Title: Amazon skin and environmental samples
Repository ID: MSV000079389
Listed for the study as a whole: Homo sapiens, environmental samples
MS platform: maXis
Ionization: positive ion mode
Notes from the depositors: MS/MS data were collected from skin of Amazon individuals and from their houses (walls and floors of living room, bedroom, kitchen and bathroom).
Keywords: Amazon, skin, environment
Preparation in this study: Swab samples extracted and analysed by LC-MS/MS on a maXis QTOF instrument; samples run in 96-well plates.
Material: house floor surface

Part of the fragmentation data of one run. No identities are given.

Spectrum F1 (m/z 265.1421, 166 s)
mz,Intensity
265.1400,100
247.0356,26
231.1362,20
229.0825,23
226.0804,21
225.1100,20
220.1386,20
197.0287,29
191.1077,26
190.0621,28
188.0748,23
180.0806,25
178.1198,36
145.0578,23
135.1133,21
130.0523,22
117.0544,24
113.0203,23

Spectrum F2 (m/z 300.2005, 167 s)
mz,Intensity
283.1750,100
283.0335,17
281.1418,17
268.0762,22
259.9999,17
250.0160,18
245.0647,16
239.0613,18
229.0915,18
220.0737,19
202.0526,21
193.1220,20
183.0997,17
142.0636,21
133.0832,20
127.0768,18
90.0651,17
89.0580,17

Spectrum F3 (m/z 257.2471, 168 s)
mz,Intensity
257.2459,100
240.1229,55
228.0786,47
221.1219,47
218.0905,50
199.1215,72
181.0717,62
178.0693,57
177.1341,58
159.1371,55
154.0744,45
143.0368,54
141.0513,51
117.0931,60
111.0793,74
109.0639,49
95.0489,49
86.0967,54

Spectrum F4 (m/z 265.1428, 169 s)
mz,Intensity
265.1405,100
247.1337,31
247.0973,23
235.1125,20
231.0153,21
217.1266,21
207.9216,24
207.1254,19
201.1222,33
201.0619,21
196.0978,19
187.1129,32
185.1213,21
181.0209,21
170.0726,24
165.0878,24
161.0816,23
151.1201,25

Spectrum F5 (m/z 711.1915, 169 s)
mz,Intensity
711.1973,72
580.1609,46
423.1331,46
409.0880,53
355.0898,33
325.1644,34
302.1040,31
291.0871,100
289.0733,72
287.0558,40
286.0785,35
277.0685,32
271.0567,39
267.1585,52
247.0563,65
209.1532,31
139.0474,39
135.0439,57

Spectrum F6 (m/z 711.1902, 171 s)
mz,Intensity
711.1907,51
580.1800,52
579.1451,94
559.1545,37
427.1019,43
409.0917,37
305.0795,36
302.0707,41
301.0712,47
292.1053,43
291.0879,100
290.0728,54
289.0709,78
287.0538,50
271.0591,92
151.0358,47
139.0386,43
127.0390,66

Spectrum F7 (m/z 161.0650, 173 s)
mz,Intensity
161.0650,100
148.0564,12
147.0470,8
145.0170,6
143.0724,9
142.0446,11
141.9569,8
139.9860,11
139.0491,22
137.9868,22
137.0403,10
133.0620,11
127.1081,8
126.0390,12
125.0930,17
115.9770,9
113.9605,8

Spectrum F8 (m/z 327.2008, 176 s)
mz,Intensity
327.2054,100
325.1971,23
325.1623,23
311.1723,26
311.1342,44
285.2746,52
281.1169,25
268.0687,24
247.1292,24
193.1993,22
183.1226,29
177.1133,46
151.1127,23
133.0870,54
123.0440,25
107.0482,22
99.0426,22
89.0595,34

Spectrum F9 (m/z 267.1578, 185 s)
mz,Intensity
267.1561,100
265.1358,8
249.1488,20
249.1107,54
248.1366,11
233.1199,10
231.1377,8
221.0775,9
209.1125,13
205.0940,7
204.0807,11
173.0981,7
161.0961,8
149.0970,9
137.0659,8
127.0737,10
103.0808,8
99.0429,10

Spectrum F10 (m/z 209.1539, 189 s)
mz,Intensity
209.1558,100
191.1428,62
191.1068,25
191.0692,22
181.0847,24
177.0522,22
173.1330,41
153.0909,33
151.1122,25
149.0965,49
149.0584,22
137.0961,31
133.1002,57
127.0742,36
109.0662,24
99.0774,28
99.0435,44
91.0540,42

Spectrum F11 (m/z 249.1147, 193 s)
mz,Intensity
249.1156,100
233.0679,7
232.1243,4
231.1234,5
227.1054,11
213.1128,7
206.0881,5
205.0886,7
203.0330,4
189.1274,4
189.0921,4
185.1185,5
167.1047,5
161.0654,5
159.0816,8
157.0840,6
131.0874,4
115.0754,6

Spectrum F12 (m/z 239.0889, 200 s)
mz,Intensity
239.0892,100
223.1315,6
222.0779,8
221.1188,9
220.1450,5
220.0649,6
215.0950,5
214.0403,5
203.1108,8
185.1310,6
169.0472,6
163.0734,5
143.1010,9
143.0844,6
138.0616,6
131.0495,6
109.1026,6
88.0763,7

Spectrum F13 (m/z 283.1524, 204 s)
mz,Intensity
283.1517,100
281.1360,24
267.1691,19
265.2507,16
265.1417,14
247.1356,15
187.1108,18
183.1008,16
181.1145,17
181.0493,20
159.1161,14
129.0580,13
127.1104,13
123.0414,18
119.0893,13
99.0460,14
93.0683,19
85.0658,13

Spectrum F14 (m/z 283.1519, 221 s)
mz,Intensity
283.1508,100
265.1847,16
265.1477,20
263.1378,14
249.1802,16
247.1703,13
242.0985,13
194.0901,25
183.1010,28
173.1325,18
159.1153,15
148.0831,19
139.0397,14
135.0809,27
133.0667,17
101.0614,23
99.0420,17
97.1008,15

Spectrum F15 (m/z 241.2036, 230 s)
mz,Intensity
241.2038,100
225.1816,3
225.1137,5
223.1703,3
223.1319,5
222.1508,4
206.1224,3
188.1157,3
183.1466,6
180.0646,3
176.0800,3
159.1257,3
143.1034,3
140.1441,7
137.1006,3
123.1160,17
99.0838,3
99.0420,4

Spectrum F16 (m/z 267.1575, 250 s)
mz,Intensity
267.1562,100
251.3174,9
251.1618,11
249.1458,15
249.1196,12
248.1054,10
231.1358,9
229.0825,9
218.0962,9
194.0846,9
191.1407,9
191.0858,12
163.1115,14
146.0724,9
135.1179,9
125.0990,10
121.1015,9
101.0584,9

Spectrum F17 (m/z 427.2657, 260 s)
mz,Intensity
427.2674,100
425.2462,13
425.1560,11
409.2238,12
395.2452,13
393.2336,11
267.1614,12
255.1674,10
252.1171,10
233.1725,12
211.1364,9
205.1246,13
177.1113,11
155.1052,12
124.0778,11
109.0642,16
107.0834,12
97.0636,12

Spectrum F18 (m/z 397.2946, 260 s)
mz,Intensity
395.2365,47
395.2071,71
379.2807,65
378.2820,53
361.2708,100
343.2614,47
300.1583,54
279.2300,82
209.1532,51
193.0898,49
175.1526,58
169.0511,65
165.0875,49
143.1071,50
137.0973,63
123.0784,51
93.0675,70
85.0686,47

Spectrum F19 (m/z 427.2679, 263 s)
mz,Intensity
427.2678,100
425.3099,35
425.2527,67
425.2053,34
411.2043,35
393.2381,32
385.1725,27
239.1289,31
233.1679,33
179.0662,28
175.1105,31
153.0872,35
127.0724,30
126.0971,27
125.0971,44
123.0430,45
109.0639,40
107.0850,33

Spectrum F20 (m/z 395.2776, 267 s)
mz,Intensity
395.2734,57
393.2557,62
393.2267,100
359.2581,43
341.2551,26
277.1461,24
209.1191,23
187.1467,31
167.1055,39
165.0912,56
154.0934,26
139.0772,28
127.1126,25
127.0751,37
126.1008,25
123.0821,32
119.0843,23
99.0427,24

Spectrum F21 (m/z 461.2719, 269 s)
mz,Intensity
459.3027,63
459.2453,98
445.2403,79
443.2642,76
441.2509,62
407.2403,79
291.1469,68
265.1387,78
247.0916,67
245.1352,99
227.1279,100
217.1420,60
211.1248,67
209.1155,61
163.1118,67
133.0636,62
131.0872,61
107.0879,73

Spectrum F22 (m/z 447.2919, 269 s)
mz,Intensity
447.2916,100
445.2690,24
445.2140,18
429.2469,18
428.2597,12
427.1622,11
414.2192,14
413.2185,21
412.2714,17
391.2050,12
311.2191,13
304.1389,11
245.1405,17
227.1254,28
205.1215,11
171.1007,15
167.1069,13
149.0586,14

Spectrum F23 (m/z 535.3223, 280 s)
mz,Intensity
535.3248,100
533.3080,35
532.2947,8
519.3232,14
517.3139,8
437.2404,8
319.1993,8
265.1677,8
199.1245,12
177.1135,18
168.1087,8
155.1009,11
146.0950,11
133.0856,15
124.0805,15
113.0595,9
102.0661,10
89.0590,10

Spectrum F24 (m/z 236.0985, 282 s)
mz,Intensity
236.0978,100
227.0581,31
218.1138,30
213.1134,21
209.0490,35
200.0904,23
199.0766,21
194.1344,28
191.1846,20
173.1194,21
171.1033,36
165.0513,23
145.1295,20
133.0986,20
129.0791,21
125.0983,23
109.1026,20
107.0893,25

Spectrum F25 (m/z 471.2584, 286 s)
mz,Intensity
471.2576,100
469.3274,29
469.2482,36
469.1930,42
457.1313,28
416.2833,37
401.2634,28
397.1602,32
293.1729,40
267.1604,28
227.1249,29
209.1145,29
151.1145,36
139.1115,30
133.0868,36
125.0945,33
124.0759,38
86.0930,30

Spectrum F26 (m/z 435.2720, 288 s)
mz,Intensity
435.2697,100
433.2539,35
419.2779,7
419.2467,7
417.2391,6
416.2352,7
415.2309,7
398.2287,4
397.2238,6
349.2063,4
293.1674,5
245.1337,5
227.1278,12
189.1173,6
171.0999,5
125.0936,6
107.0831,4
97.0971,4

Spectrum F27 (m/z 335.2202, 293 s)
mz,Intensity
333.2017,100
317.2239,40
315.1581,43
289.2145,41
273.2002,46
268.1633,40
265.0827,42
217.1928,36
205.1557,39
173.1298,57
167.0700,38
166.1340,42
159.1369,39
155.0654,42
153.0298,43
151.0956,37
137.0616,37
109.0672,46

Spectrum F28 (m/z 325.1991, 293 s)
mz,Intensity
325.1983,100
323.1784,66
308.1972,46
291.1945,73
289.1773,37
285.2770,39
284.1112,40
271.1692,60
203.1490,37
199.1454,36
177.0531,44
167.1067,79
165.0886,44
159.0781,52
153.0938,38
151.1127,58
135.0784,59
115.0775,46

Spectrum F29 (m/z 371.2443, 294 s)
mz,Intensity
371.2394,100
369.2256,73
353.2368,67
335.2610,65
335.2210,98
317.2191,63
309.2254,69
253.0775,70
252.1169,70
251.1859,57
229.1434,73
202.1061,57
174.1489,58
167.1028,59
155.1051,65
153.0868,56
125.0984,97
109.1004,64

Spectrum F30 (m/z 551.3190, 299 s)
mz,Intensity
551.3158,92
549.3701,100
549.3095,84
538.0080,17
535.3216,18
479.2184,17
349.2004,39
335.1857,49
292.1710,20
291.1582,17
267.1593,17
235.1262,25
215.1326,19
211.1416,22
185.1326,29
165.1260,18
125.0945,19
99.0400,18

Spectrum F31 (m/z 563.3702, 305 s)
mz,Intensity
563.3722,100
561.3381,17
545.3353,4
543.2836,4
505.3135,5
373.1860,7
371.1433,8
333.2011,6
267.1566,5
251.1237,5
227.1298,7
184.0748,5
177.0543,4
171.0992,5
151.1104,5
145.1224,5
143.1075,5
125.0957,7

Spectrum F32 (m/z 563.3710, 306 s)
mz,Intensity
563.3712,100
561.3410,18
543.2831,4
525.2772,5
505.3177,4
463.2621,4
415.2379,3
375.1881,3
373.1869,5
371.1530,4
351.1830,4
335.2214,4
249.1077,4
231.1230,4
227.1205,3
223.1041,6
213.1105,4
133.0880,5

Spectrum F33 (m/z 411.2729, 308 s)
mz,Intensity
411.2770,87
409.2534,100
409.2229,48
396.3366,37
393.2622,69
310.1596,35
269.1760,74
258.1474,36
207.1139,44
205.1200,45
200.1355,51
193.1551,44
183.1373,35
165.1263,49
150.1392,41
141.0927,38
127.1122,45
119.0849,64

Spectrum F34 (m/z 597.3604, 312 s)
mz,Intensity
597.3552,100
595.3464,20
594.3766,15
579.3531,12
409.2598,14
353.2296,13
336.2164,9
319.2267,9
301.1408,10
267.1554,9
251.1680,12
227.1278,9
211.0910,11
189.1235,10
177.1194,8
153.0939,9
123.0801,9
101.0595,9

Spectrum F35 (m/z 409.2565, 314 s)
mz,Intensity
409.2550,100
407.6729,25
407.3515,44
407.2419,69
394.2658,42
391.2423,26
389.2345,35
287.2061,41
268.0952,28
209.1590,26
205.1208,33
189.1177,35
183.1019,28
151.0762,26
121.0433,64
119.0871,41
111.0812,25
101.0604,44

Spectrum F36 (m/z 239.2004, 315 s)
mz,Intensity
239.2035,92
230.0796,55
227.1369,55
221.1938,100
211.2115,93
203.1783,69
200.1188,56
187.1626,64
181.1208,63
172.0748,60
156.1494,54
133.0942,76
126.0659,63
123.1147,85
109.1040,59
99.0836,62
97.0646,60
85.0669,68

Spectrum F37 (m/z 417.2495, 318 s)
mz,Intensity
415.2527,57
415.2188,46
415.2025,67
400.2397,79
399.2361,96
338.2025,29
246.1443,29
245.1386,36
241.1469,31
237.1135,28
227.1275,100
200.1637,28
171.1015,52
145.0506,48
127.0769,32
125.0958,49
109.1026,40
105.0734,29

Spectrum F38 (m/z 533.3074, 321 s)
mz,Intensity
533.3103,100
531.3160,26
531.2987,25
521.3771,12
517.3123,15
399.2036,13
391.1968,16
346.2067,12
319.1953,14
307.1536,12
293.2005,21
251.1270,23
227.1280,15
184.0716,32
125.0991,16
123.0463,11
104.1061,13
95.0877,11

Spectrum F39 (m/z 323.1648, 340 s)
mz,Intensity
323.1680,100
321.2013,51
321.1653,30
305.1698,39
289.1838,32
267.0987,33
243.1002,27
196.0922,26
177.0925,25
176.0798,45
163.0734,26
161.0942,31
151.0741,68
139.1125,40
127.1082,37
107.0490,32
99.0797,34
99.0473,45

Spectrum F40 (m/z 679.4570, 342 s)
mz,Intensity
679.4594,100
677.4254,7
677.3591,6
677.3181,7
663.3811,4
487.2991,4
365.2385,4
365.2029,6
335.2161,5
295.1542,5
227.1182,8
223.1342,4
211.0940,4
184.0729,5
165.1312,5
143.1141,4
100.0854,4
87.0420,6

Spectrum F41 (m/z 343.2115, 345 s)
mz,Intensity
341.3603,79
341.2650,88
326.2550,41
326.2034,68
325.2010,84
300.1732,46
277.2107,41
240.2315,56
227.1273,92
215.1357,59
203.1136,41
181.1171,61
133.0992,62
125.0973,53
109.1002,100
107.0834,41
95.0857,92
95.0508,80

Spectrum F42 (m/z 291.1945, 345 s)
mz,Intensity
291.1923,93
284.1482,54
230.1669,57
227.1817,100
216.0898,53
212.0902,54
211.2138,50
193.1949,57
176.1590,57
172.0982,58
167.0938,61
159.1220,51
151.1127,51
145.1006,76
121.1023,54
121.0651,49
110.1099,52
85.1035,49

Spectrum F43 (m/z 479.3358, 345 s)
mz,Intensity
477.3026,57
477.2928,63
463.3017,43
461.3256,100
351.2474,36
323.1863,47
305.1662,37
240.2667,43
227.1787,38
199.1368,43
193.1551,38
173.1377,37
163.1116,44
153.0906,72
149.0950,80
125.0963,73
124.0804,41
109.1025,37

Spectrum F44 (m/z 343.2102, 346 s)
mz,Intensity
341.3529,51
341.2739,62
325.2011,85
321.6641,49
318.1759,66
247.2167,49
228.1295,57
227.1268,66
215.1276,100
201.2225,50
183.1050,50
179.1035,66
177.0943,80
155.1059,68
133.1011,71
125.0969,94
109.0995,61
95.0851,86

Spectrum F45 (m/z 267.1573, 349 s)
mz,Intensity
267.1569,100
251.2020,11
249.1382,13
248.8857,9
244.0823,7
226.0894,7
209.1187,7
186.1060,8
175.1079,7
173.1012,9
165.0903,7
157.1097,8
157.0823,7
143.1082,7
129.0544,7
127.0768,8
113.1006,8
107.0832,7

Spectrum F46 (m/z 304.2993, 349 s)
mz,Intensity
304.2984,100
302.2829,25
283.1707,16
273.1676,13
259.2119,14
257.1877,24
229.1578,14
212.2322,14
187.1082,14
186.1386,14
183.1051,25
177.1315,16
173.1300,14
172.1191,15
163.1242,16
141.0985,13
137.1075,13
85.0723,14

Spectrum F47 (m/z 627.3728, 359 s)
mz,Intensity
625.3738,41
625.3218,43
624.3463,47
611.3723,33
611.3414,53
609.3700,64
591.3441,34
439.2679,62
415.2322,43
333.2060,40
316.1965,37
315.1954,100
313.1842,29
293.2061,29
227.1269,59
199.1713,36
195.1352,33
171.1020,37

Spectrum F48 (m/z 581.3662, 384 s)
mz,Intensity
581.3611,100
579.3568,21
579.1353,24
543.3851,20
424.2144,15
286.3073,18
280.2278,14
253.1492,19
239.2366,20
227.1991,17
178.1198,14
177.1121,14
121.0986,14
115.0989,14
107.0812,16
100.0496,14
95.0858,21
89.0660,25

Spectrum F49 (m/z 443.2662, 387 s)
mz,Intensity
441.3276,50
427.3546,24
427.3239,25
426.3402,26
409.3448,26
364.3197,26
363.3108,100
315.1774,28
291.1920,24
289.0993,32
264.1645,23
215.1732,31
202.9563,29
195.1230,32
155.1052,26
133.0840,31
121.1028,25
102.0942,25

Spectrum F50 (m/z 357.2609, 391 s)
mz,Intensity
357.2632,100
355.2781,22
337.3135,28
321.2803,17
319.2973,18
301.2612,17
279.2279,18
249.2180,17
217.1284,20
181.1598,18
175.1497,17
170.1061,17
163.0733,32
161.0537,17
153.1676,17
139.1499,25
137.1311,21
129.0543,20

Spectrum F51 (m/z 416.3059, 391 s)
mz,Intensity
414.2639,81
397.2878,70
357.2784,58
319.2263,47
299.1050,58
217.1547,47
204.1569,100
177.1128,48
169.1016,60
166.1237,53
160.1291,48
159.1395,52
151.0785,50
137.1060,68
136.1156,52
133.0886,63
119.0827,47
117.0926,47

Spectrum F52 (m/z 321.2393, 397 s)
mz,Intensity
321.2388,100
319.2183,37
319.1659,18
307.2014,18
304.1667,22
303.1897,24
298.0951,18
269.1212,20
260.0734,17
245.2334,19
245.1610,17
211.1791,19
187.0264,21
178.1329,18
135.1178,29
121.0716,17
119.0827,19
89.0616,18

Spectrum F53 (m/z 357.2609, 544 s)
mz,Intensity
357.2617,100
355.6969,3
355.3764,3
355.3408,3
355.2827,20
355.1855,3
355.1497,3
354.3784,3
338.1906,3
317.0458,3
312.1060,3
293.0166,3
285.2990,3
237.1165,3
221.1249,3
125.0923,3
114.0880,3
111.1198,3

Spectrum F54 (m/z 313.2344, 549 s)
mz,Intensity
313.2349,100
311.1723,4
308.9075,4
297.1109,4
294.1917,3
277.2040,4
254.0938,4
243.1389,3
241.1992,4
229.1306,5
209.1560,4
209.1186,4
184.8929,4
181.1198,3
149.0790,4
125.0989,6
99.0400,3
91.0545,4

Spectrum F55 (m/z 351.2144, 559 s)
mz,Intensity
351.2113,100
349.1948,28
349.1601,15
335.2751,18
308.1288,7
307.2500,7
296.1351,8
291.2801,9
282.0977,7
280.0779,7
266.1877,10
265.1799,7
264.1353,9
250.1417,7
234.1106,7
189.1340,8
151.0923,9
133.0843,16

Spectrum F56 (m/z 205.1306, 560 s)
mz,Intensity
205.1288,100
169.0811,16
166.0931,27
163.1242,23
163.0912,21
162.9135,15
158.0755,16
151.0957,21
151.0786,17
147.1074,21
146.1108,18
146.0820,18
144.1030,21
131.0882,34
130.1089,11
130.0879,42
111.0465,19
101.0582,39

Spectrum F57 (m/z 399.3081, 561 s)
mz,Intensity
399.3085,100
397.3755,5
397.3407,4
397.2884,5
385.1923,4
379.3967,3
368.1663,4
363.2657,3
355.1986,4
329.0492,3
299.1617,5
299.1566,5
243.9427,3
243.0493,3
233.0687,3
199.0706,4
147.1171,3
141.0915,4

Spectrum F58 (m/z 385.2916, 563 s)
mz,Intensity
385.2929,100
383.4072,8
383.3122,10
383.2679,20
335.2577,5
324.3477,7
310.2789,7
282.1413,5
277.1744,6
265.1283,5
239.1751,5
225.1011,7
206.0825,7
190.9127,6
181.1252,6
176.9807,6
174.9896,6
153.1308,7

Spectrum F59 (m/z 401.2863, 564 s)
mz,Intensity
401.2888,85
399.3077,100
399.2663,12
399.2145,8
381.3816,7
311.1618,9
300.1548,7
265.1800,8
262.8671,7
243.1328,6
235.0759,6
213.0090,8
199.0794,6
185.1174,6
173.1273,6
165.1311,9
117.0672,8
110.1057,7

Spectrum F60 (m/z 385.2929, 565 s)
mz,Intensity
385.2930,100
383.3837,10
383.3565,11
383.3143,8
383.2830,17
383.1930,7
351.2193,13
328.1214,8
305.1316,11
257.1930,8
247.0981,6
232.0923,8
219.1045,7
209.0813,8
181.0984,9
121.0630,8
111.0465,10
109.1026,6
